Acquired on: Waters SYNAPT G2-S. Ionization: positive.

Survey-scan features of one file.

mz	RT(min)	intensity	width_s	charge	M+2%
400.216	12.05	3.3e2	28	-	-
188.118	12.05	3.0e2	96	-	-
489.191	12.05	2.9e2	28	-	-
192.113	12.05	2.8e2	107	-	-
371.126	12.05	2.7e2	21	-	-
454.826	12.05	2.3e2	44	-	-
122.096	12.13	1.7e3	232	-	-
125.107	12.13	1.3e3	200	-	-
485.301	12.13	5.1e2	31	-	-
587.247	12.13	3.0e2	33	-	-
167.116	12.13	2.9e2	20	-	-
834.742	12.13	2.7e2	31	-	-
126.066	12.13	2.5e2	31	-	-
256.264	12.13	2.4e2	23	-	-
832.681	12.13	2.3e2	36	-	-
123.092	12.19	1.7e3	225	-	-
165.139	12.19	4.1e2	97	-	-
260.898	12.19	4.0e2	48	-	-
669.960	12.19	4.0e2	20	-	-
164.107	12.19	3.9e2	91	-	-
190.108	12.19	3.3e2	48	-	-
163.123	12.19	3.2e2	124	-	-
181.107	12.19	3.1e2	71	-	-
192.139	12.19	2.2e2	36	-	-
181.071	12.19	2.0e2	25	-	-
259.115	12.27	5.9e2	91	-	-
666.985	12.27	4.7e2	20	-	-
151.086	12.27	3.8e2	76	-	-
262.179	12.27	3.4e2	96	-	-
465.169	12.27	3.0e2	76	-	-
327.228	12.27	2.8e2	51	-	-
342.864	12.27	2.7e2	36	-	-
353.077	12.27	2.7e2	40	-	-
175.121	12.27	2.6e2	44	-	-
255.060	12.27	2.2e2	53	-	-
381.108	12.33	7.0e2	132	-	-
247.164	12.33	5.7e2	36	-	-
624.842	12.33	4.2e2	104	-	-
350.253	12.33	4.0e2	51	-	-
199.096	12.33	3.1e2	23	-	-
204.124	12.33	2.8e2	44	-	-
577.240	12.33	2.6e2	53	-	-
175.132	12.38	7.1e2	68	-	-
136.021	12.38	6.7e2	61	-	-
787.585	12.38	5.6e2	48	-	-
802.797	12.38	4.6e2	64	-	-
303.104	12.38	3.6e2	160	-	-
259.151	12.38	3.6e2	91	-	-
221.075	12.38	3.0e2	107	-	-
291.157	12.38	3.0e2	33	-	-
490.909	12.38	1.6e2	33	-	-
273.094	12.46	1.9e3	245	-	-
187.094	12.46	5.2e2	80	-	-
150.091	12.46	4.6e2	88	-	-
165.048	12.46	3.3e2	49	-	-
190.097	12.46	3.2e2	43	-	-
333.331	12.46	3.0e2	28	-	-
402.356	12.46	2.7e2	53	-	-
249.146	12.46	2.7e2	48	-	-
380.897	12.46	2.6e2	25	-	-
817.672	12.46	2.6e2	69	-	-
210.084	12.46	2.0e2	25	-	-
257.135	12.52	1.6e3	245	-	-
215.089	12.52	9.0e2	140	-	-
333.093	12.52	6.0e2	152	-	-
150.128	12.52	5.8e2	147	-	-
167.079	12.52	4.8e2	35	-	-
337.233	12.52	4.4e2	68	-	-
184.111	12.52	4.1e2	109	-	-
262.113	12.52	3.2e2	68	-	-
167.118	12.52	3.2e2	53	-	-
161.107	12.52	3.2e2	64	-	-
638.214	12.60	1.2e3	13	-	-
136.112	12.60	8.3e2	52	-	-
108.081	12.60	6.6e2	28	-	-
304.298	12.60	5.7e2	132	-	-
164.143	12.60	4.2e2	63	-	-
134.071	12.60	4.2e2	137	-	-
138.091	12.60	3.7e2	49	-	-
118.065	12.60	2.8e2	48	-	-
214.113	12.60	2.8e2	53	-	-
327.247	12.60	2.8e2	20	-	-
442.301	12.60	2.4e2	28	-	-
111.092	12.66	1.0e3	185	-	-
230.247	12.66	1.0e3	241	-	-
162.103	12.66	9.1e2	132	-	-
110.071	12.66	7.7e2	205	-	-
166.097	12.66	7.5e2	104	-	-
338.106	12.66	3.0e2	43	-	-
275.888	12.66	3.0e2	36	-	-
781.141	12.66	2.5e2	31	-	-
307.187	12.66	2.4e2	56	-	-
171.099	12.73	1.5e3	245	-	-
137.107	12.73	9.4e2	197	-	-
405.171	12.73	8.3e2	71	-	-
194.119	12.73	7.0e2	28	-	-
236.166	12.73	5.9e2	44	-	-
239.088	12.73	5.9e2	277	-	-
368.423	12.73	4.2e2	68	-	-
187.144	12.73	3.7e2	69	-	-
181.095	12.73	3.3e2	72	-	-
520.820	12.73	2.9e2	36	-	-
171.063	12.73	2.5e2	31	-	-
152.083	12.73	2.4e2	35	-	-
312.362	12.73	2.0e2	36	-	-
138.102	12.79	1.1e3	63	-	-
201.110	12.79	5.3e2	155	-	-
150.977	12.79	4.9e2	140	-	-
285.129	12.79	4.8e2	68	-	-
147.091	12.79	4.2e2	212	-	-
229.107	12.79	4.2e2	28	-	-
172.112	12.79	4.1e2	81	-	-
120.081	12.79	3.6e2	48	-	-
353.207	12.79	3.6e2	52	-	-
174.102	12.79	3.3e2	120	-	-
154.098	12.79	3.1e2	48	-	-
691.487	12.79	3.0e2	64	-	-
252.876	12.79	3.0e2	36	-	-
153.114	12.79	3.0e2	23	-	-
178.098	12.79	2.6e2	28	-	-
251.047	12.79	2.6e2	44	-	-
152.021	12.79	2.5e2	28	-	-
309.202	12.79	2.4e2	32	-	-
208.145	12.79	2.0e2	61	-	-
150.102	12.85	8.5e2	84	-	-
326.377	12.85	7.6e2	128	-	-
229.105	12.85	6.1e2	63	-	-
139.123	12.85	4.6e2	108	-	-
107.966	12.85	4.4e2	48	-	-
189.051	12.85	4.1e2	60	-	-
329.194	12.85	3.9e2	20	-	-
259.094	12.85	3.1e2	40	-	-
734.374	12.85	2.4e2	28	-	-
187.126	12.93	1.0e3	168	-	-
125.071	12.93	5.9e2	119	-	-
104.070	12.93	3.5e2	135	-	-
220.113	12.93	3.5e2	31	-	-
430.385	12.93	2.9e2	56	-	-
135.003	12.99	8.1e2	105	-	-
144.081	12.99	7.6e2	152	-	-
354.284	12.99	6.6e2	88	-	-
255.120	12.99	6.3e2	164	-	-
139.086	12.99	4.6e2	237	-	-
382.314	12.99	4.4e2	51	-	-
156.080	12.99	4.1e2	64	-	-
256.263	12.99	3.1e2	28	-	-
166.133	12.99	2.3e2	20	-	-
271.187	13.07	1.3e3	24	-	-
247.166	13.07	9.1e2	37	-	-
377.118	13.07	5.1e2	20	-	-
308.206	13.07	3.4e2	53	-	-
299.145	13.07	3.3e2	73	-	-
213.110	13.12	1.6e3	208	-	-
415.150	13.12	5.7e2	20	-	-
399.177	13.12	5.2e2	20	-	-
285.202	13.12	4.9e2	56	-	-
421.230	13.12	4.5e2	68	-	-
318.123	13.12	3.8e2	16	-	-
577.244	13.12	3.6e2	35	-	-
457.273	13.12	3.5e2	35	-	-
251.124	13.12	3.1e2	71	-	-
277.104	13.12	2.9e2	32	-	-
208.111	13.12	2.6e2	28	-	-
375.213	13.20	1.6e3	124	-	-
216.922	13.20	1.6e3	53	-	-
248.870	13.20	1.5e3	20	-	-
420.883	13.20	1.4e3	15	-	-
483.177	13.20	1.3e3	20	-	-
234.893	13.20	1.1e3	28	-	-
452.831	13.20	1.1e3	15	-	-
384.844	13.20	9.9e2	15	-	-
259.914	13.20	9.3e2	52	-	-
556.857	13.20	8.9e2	15	-	-
123.941	13.20	7.3e2	56	-	-
520.817	13.20	7.2e2	15	-	-
331.205	13.20	7.2e2	35	-	-
139.915	13.20	7.1e2	48	-	-
808.737	13.20	7.1e2	20	-	-
112.896	13.20	6.7e2	88	-	-
229.068	13.20	5.4e2	124	-	-
766.767	13.20	5.4e2	24	-	-
275.888	13.20	5.3e2	20	-	-
218.919	13.20	5.2e2	43	-	-
550.624	13.20	5.1e2	96	-	-
468.804	13.20	5.1e2	32	-	-
342.861	13.20	5.1e2	28	-	-
249.047	13.20	4.8e2	36	-	-
166.108	13.20	4.7e2	132	-	-
782.728	13.20	4.6e2	40	-	-
221.161	13.20	4.6e2	15	-	-
630.784	13.20	4.5e2	20	-	-
165.102	13.20	4.5e2	60	-	-
286.951	13.20	3.6e2	35	-	-
265.140	13.20	2.7e2	28	-	-
274.872	13.26	1.8e3	12	-	-
368.870	13.26	1.7e3	20	-	-
326.885	13.26	1.6e3	15	-	-
146.980	13.26	1.6e3	84	-	-
792.763	13.26	1.5e3	12	-	-
165.113	13.26	1.4e3	25	-	-
640.818	13.26	1.3e3	15	-	-
148.087	13.26	1.3e3	28	-	-
682.794	13.26	1.2e3	12	-	-
190.911	13.26	1.2e3	12	-	-
410.848	13.26	1.1e3	15	-	-
834.747	13.26	1.1e3	28	-	-
213.146	13.26	1.0e3	24	-	-
479.847	13.26	9.5e2	24	-	-
572.829	13.26	9.3e2	15	-	-
546.819	13.26	8.5e2	15	-	-
447.901	13.26	8.0e2	15	-	-
803.815	13.26	7.5e2	15	-	-
438.854	13.26	7.5e2	20	-	-
588.804	13.26	7.3e2	28	-	-
778.788	13.26	7.1e2	20	-	-
189.112	13.26	6.7e2	35	-	-
751.789	13.26	6.3e2	15	-	-
667.833	13.26	6.3e2	15	-	-
454.830	13.26	5.5e2	20	-	-
761.561	13.26	5.3e2	15	-	-
658.789	13.26	5.0e2	20	-	-
480.832	13.26	4.9e2	20	-	-
379.901	13.26	4.6e2	32	-	-
276.872	13.26	4.3e2	20	-	-
803.646	13.26	3.2e2	28	-	-
271.165	13.32	1.7e3	15	-	-
395.888	13.32	5.1e2	53	-	-
206.886	13.40	7.8e2	17	-	-
122.964	13.46	1.5e3	16	-	-
132.954	13.46	1.2e3	16	-	-
133.063	13.46	1.1e3	28	-	-
105.963	13.46	6.8e2	28	-	-
242.890	13.46	5.3e2	20	-	-
134.954	13.46	4.7e2	16	-	-
213.888	13.54	1.8e3	13	-	-
241.882	13.54	1.7e3	13	-	-
197.915	13.54	1.4e3	16	-	-
225.910	13.54	1.3e3	16	-	-
110.975	13.54	5.1e2	20	-	-
115.978	13.54	5.1e2	31	-	-
230.889	13.60	1.9e3	28	-	-
116.975	13.60	1.2e3	39	-	-
160.964	13.60	6.5e2	28	-	-
113.940	13.60	5.7e2	28	-	-
139.963	13.60	5.1e2	32	-	-
151.948	13.60	3.6e2	20	-	-
129.014	13.60	2.5e2	20	-	-
111.968	13.67	1.4e3	32	-	-
196.409	13.67	5.6e2	24	-	-
280.866	13.67	4.3e2	55	-	-
234.941	13.67	3.8e2	12	-	-
101.940	13.73	1.5e3	36	-	-
247.891	13.73	1.4e3	52	-	-
279.864	13.73	1.2e3	31	-	-
219.897	13.73	8.6e2	28	-	-
149.955	13.73	6.1e2	15	-	-
172.862	13.73	5.9e2	34	-	-
100.932	13.73	5.6e2	55	-	-
192.930	13.73	5.6e2	15	-	-
136.462	13.73	5.5e2	28	-	-
188.937	13.73	5.2e2	44	-	-
325.866	13.73	4.8e2	44	-	-
165.923	13.73	3.3e2	28	-	-
187.405	13.73	3.2e2	31	-	-
211.433	13.73	2.9e2	24	-	-
240.390	13.73	2.5e2	20	-	-
131.950	13.79	1.7e3	47	-	-
201.887	13.79	1.4e3	43	-	-
135.992	13.79	1.2e3	36	-	-
213.922	13.79	1.1e3	47	-	-
303.882	13.79	1.1e3	24	-	-
124.956	13.79	1.1e3	44	-	-
411.754	13.79	9.2e2	34	1	-
392.813	13.79	7.6e2	32	-	-
246.861	13.79	7.4e2	36	-	-
258.886	13.79	7.3e2	28	-	-
217.859	13.79	7.0e2	39	-	-
133.911	13.79	6.5e2	47	-	-
191.931	13.79	5.9e2	31	-	-
227.883	13.79	5.8e2	75	-	-
396.790	13.79	4.3e2	32	-	-
112.979	13.79	4.2e2	23	-	-
155.957	13.79	4.0e2	20	-	-
220.925	13.79	3.3e2	24	-	-
173.930	13.79	3.2e2	60	-	-
291.861	13.79	3.1e2	43	-	-
305.861	13.79	2.7e2	20	-	-
193.944	13.79	2.6e2	16	-	-
234.862	13.87	9.9e2	28	-	-
218.866	13.87	9.7e2	39	-	-
145.929	13.87	9.1e2	43	-	-
114.960	13.87	8.4e2	28	-	-
192.922	13.87	8.0e2	39	-	-
201.955	13.87	5.6e2	51	-	-
250.953	13.87	5.5e2	55	-	-
219.926	13.87	4.0e2	36	-	-
216.932	13.87	3.8e2	67	-	-
168.916	13.87	3.5e2	24	-	-
409.759	13.87	3.2e2	24	-	-
226.391	13.87	3.1e2	16	-	-
110.961	13.87	2.9e2	39	-	-
178.908	13.87	2.6e2	55	-	-
210.407	13.87	2.6e2	28	-	-
408.851	13.87	2.6e2	32	-	-
228.885	13.87	2.4e2	31	-	-
329.845	13.87	2.2e2	31	-	-
260.858	13.87	2.2e2	52	-	-
425.782	13.87	1.8e2	39	-	-
295.851	13.87	1.7e2	28	-	-
417.874	13.87	1.5e2	36	-	-
149.906	13.92	8.1e2	39	-	-
177.901	13.92	7.4e2	21	-	-
276.881	13.92	7.4e2	16	-	-
150.914	13.92	7.3e2	32	-	-
102.013	13.92	5.7e2	51	-	-
311.835	13.92	2.9e2	32	-	-
335.858	13.92	2.8e2	24	-	-
248.904	13.92	2.7e2	20	-	-
363.787	13.92	2.6e2	23	-	-
118.065	13.92	2.3e2	32	-	-
275.887	14.00	1.3e3	55	-	-
197.910	14.00	7.2e2	31	-	-
322.888	14.00	5.8e2	28	-	-
453.784	14.00	4.7e2	28	-	-
210.939	14.00	3.5e2	36	-	-
246.896	14.00	3.4e2	24	-	-
206.948	14.00	2.5e2	52	-	-
130.978	14.00	2.3e2	62	-	-
238.940	14.00	2.2e2	16	-	-
451.789	14.00	1.7e2	32	-	-
422.811	14.00	1.5e2	16	-	-
270.909	14.06	6.7e2	39	-	-
193.949	14.06	4.6e2	20	-	-
269.873	14.06	3.8e2	44	-	-
177.967	14.06	3.5e2	39	-	-
206.944	14.06	2.8e2	20	-	-
445.803	14.06	2.6e2	16	-	-
295.873	14.06	1.9e2	28	-	-
227.948	14.06	1.8e2	28	-	-
471.783	14.06	1.6e2	23	-	-
156.993	14.06	1.4e2	55	-	-
194.937	14.14	3.8e2	34	-	-
246.865	14.14	3.3e2	31	-	-
168.920	14.14	2.7e2	15	-	-
174.127	14.14	2.0e2	55	-	-
281.851	14.14	1.5e2	47	-	-
276.885	14.19	6.9e2	55	-	-
288.921	14.19	3.6e2	23	-	-
174.877	14.19	2.1e2	55	-	-
138.959	14.19	2.1e2	32	-	-
258.897	14.19	1.9e2	28	-	-
341.025	14.19	1.8e2	47	-	-
125.071	14.19	1.5e2	36	-	-
173.961	14.19	1.5e2	34	-	-
289.914	14.25	2.3e2	44	-	-
275.875	14.25	2.1e2	23	-	-
347.817	14.25	2.1e2	36	-	-
231.888	14.33	3.8e2	47	-	-
192.935	14.33	3.8e2	39	-	-
339.896	14.33	2.2e2	23	-	-
146.952	14.33	1.7e2	23	-	-
301.072	14.38	4.5e2	28	-	-
251.905	14.38	4.4e2	39	-	-
101.986	14.38	2.2e2	42	-	-
168.917	14.38	2.1e2	20	-	-
369.832	14.38	1.6e2	52	-	-
295.840	14.38	1.4e2	36	-	-
127.039	14.38	1.3e2	36	-	-
226.969	14.38	1.3e2	36	-	-
270.905	14.46	4.8e2	36	-	-
270.916	14.46	2.4e2	32	-	-
138.973	14.46	2.0e2	44	-	-
137.966	14.52	2.0e2	15	-	-
308.856	14.65	1.5e2	34	-	-
229.138	14.71	1.6e2	44	-	-
190.954	14.71	1.3e2	32	-	-
